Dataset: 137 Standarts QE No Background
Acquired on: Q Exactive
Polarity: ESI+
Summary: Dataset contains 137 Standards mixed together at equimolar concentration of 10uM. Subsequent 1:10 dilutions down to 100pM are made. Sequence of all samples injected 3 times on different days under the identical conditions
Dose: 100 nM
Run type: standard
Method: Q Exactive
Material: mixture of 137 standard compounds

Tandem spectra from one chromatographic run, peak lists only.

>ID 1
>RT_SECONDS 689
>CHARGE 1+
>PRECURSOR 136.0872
m/e,Height
83.0611,3
90.0237,1
94.0485,2
95.0611,33
96.0689,22
107.9365,1
109.0111,2
109.0766,28
116.9788,2
119.0607,7
136.0871,100

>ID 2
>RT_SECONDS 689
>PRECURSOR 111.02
m/e,Height
78.9996,6
88.0049,100
94.0658,5
97.0101,30

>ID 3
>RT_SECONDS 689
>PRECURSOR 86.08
m/e,Height
85.0767,27
86.0066,2
86.0373,10
86.0436,49
86.0607,32
86.0736,13
86.0799,63
86.0845,100

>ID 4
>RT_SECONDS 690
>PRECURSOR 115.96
m/e,Height
75.0268,34
83.0567,5
88.0763,18
92.9486,100
93.0371,54
98.0688,11
107.1200,4
110.9594,5
111.0940,4

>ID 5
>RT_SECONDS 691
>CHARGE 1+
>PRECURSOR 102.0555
m/e,Height
84.0819,50
85.0845,72
90.0014,100
91.0011,92

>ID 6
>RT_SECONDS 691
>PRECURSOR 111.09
m/e,Height
78.9996,4
88.0049,88
94.0657,3
97.0101,40
111.0921,100

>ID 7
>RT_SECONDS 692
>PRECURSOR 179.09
m/e,Height
95.0610,16
120.0561,3
137.0824,100
161.0824,3
179.0929,17

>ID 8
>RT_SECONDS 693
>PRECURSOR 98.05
m/e,Height
77.9994,3
81.0454,72
81.0535,14
81.0706,3
83.0502,3
83.0564,6
87.0047,28
90.9484,6
98.0480,100

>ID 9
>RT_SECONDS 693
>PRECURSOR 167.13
m/e,Height
109.0764,6
125.0825,100
126.1027,3
150.1028,10
167.1294,12

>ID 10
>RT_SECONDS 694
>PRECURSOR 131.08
m/e,Height
78.9998,8
85.0767,48
88.0049,100
89.9405,9
97.0101,40
98.0481,10
107.9512,8
115.9646,19
116.9722,9

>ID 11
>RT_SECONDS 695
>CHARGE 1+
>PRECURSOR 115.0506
m/e,Height
79.0547,5
82.0532,100
87.0558,5
97.0401,4
97.0654,88
97.1021,3
98.0608,4
115.0505,34

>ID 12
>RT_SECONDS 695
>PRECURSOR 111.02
m/e,Height
78.9995,4
88.0049,100
94.0655,5
97.0101,41

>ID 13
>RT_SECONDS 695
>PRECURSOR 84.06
m/e,Height
78.9127,1
84.0563,100

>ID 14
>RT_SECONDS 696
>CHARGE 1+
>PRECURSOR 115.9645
m/e,Height
75.0268,37
85.0765,4
88.0762,6
92.9486,100
93.0373,35
98.0685,9
110.9596,4
115.9644,88

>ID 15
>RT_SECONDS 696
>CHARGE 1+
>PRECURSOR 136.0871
m/e,Height
76.9336,2
83.0612,5
93.0454,2
94.0658,2
95.0610,48
96.0688,24
108.0560,2
108.0894,3
109.0765,31
119.0609,6
136.0871,100

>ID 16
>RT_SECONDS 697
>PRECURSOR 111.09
m/e,Height
78.9995,5
88.0049,90
94.0657,3
97.0101,27
111.0921,100

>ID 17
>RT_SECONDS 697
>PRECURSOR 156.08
m/e,Height
98.0481,18
110.0718,100
114.0667,6
139.0742,18

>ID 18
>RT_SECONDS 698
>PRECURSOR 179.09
m/e,Height
95.0610,16
120.0560,3
137.0824,100
179.0931,17

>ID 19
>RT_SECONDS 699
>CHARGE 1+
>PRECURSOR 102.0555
m/e,Height
77.9414,20
84.0533,23
84.9322,18
90.0015,42
91.0012,100
99.0067,24
100.0066,27

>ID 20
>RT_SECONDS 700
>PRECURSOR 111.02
m/e,Height
78.9997,4
88.0049,100
94.0657,4
97.0101,41

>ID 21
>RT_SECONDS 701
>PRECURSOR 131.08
m/e,Height
78.9996,8
85.0767,18
88.0049,100
89.9406,4
97.0101,33
98.0480,3
107.9511,3
115.9644,18
116.9723,5

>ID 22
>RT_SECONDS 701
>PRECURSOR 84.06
m/e,Height
84.0451,62
84.0563,100
84.0641,40
84.0815,11

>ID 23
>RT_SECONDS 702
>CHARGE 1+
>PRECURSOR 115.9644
m/e,Height
75.0269,32
88.0763,4
92.9487,100
93.0372,32
98.0685,5
115.9644,74

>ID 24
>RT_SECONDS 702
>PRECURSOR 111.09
m/e,Height
78.9996,4
88.0049,100
97.0101,42
111.0921,88

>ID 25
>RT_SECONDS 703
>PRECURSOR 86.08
m/e,Height
85.0766,22
86.0064,1
86.0375,9
86.0437,50
86.0607,36
86.0799,67
86.0846,100

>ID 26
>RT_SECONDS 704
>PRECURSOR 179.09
m/e,Height
95.0610,16
137.0823,100
161.0826,3
179.0930,18

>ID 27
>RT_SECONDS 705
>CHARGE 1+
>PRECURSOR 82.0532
m/e,Height
81.0453,30
82.0487,63
82.0533,100
82.0658,73

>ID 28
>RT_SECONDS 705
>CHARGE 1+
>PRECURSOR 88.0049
m/e,Height
86.0069,31
88.0049,100

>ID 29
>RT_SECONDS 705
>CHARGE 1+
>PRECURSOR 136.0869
m/e,Height
83.0611,2
93.0453,2
95.0611,45
96.0689,19
107.0609,3
108.0894,6
109.0765,36
119.0608,7
136.0872,100

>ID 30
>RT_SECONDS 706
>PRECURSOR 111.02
m/e,Height
88.0049,100
97.0101,47
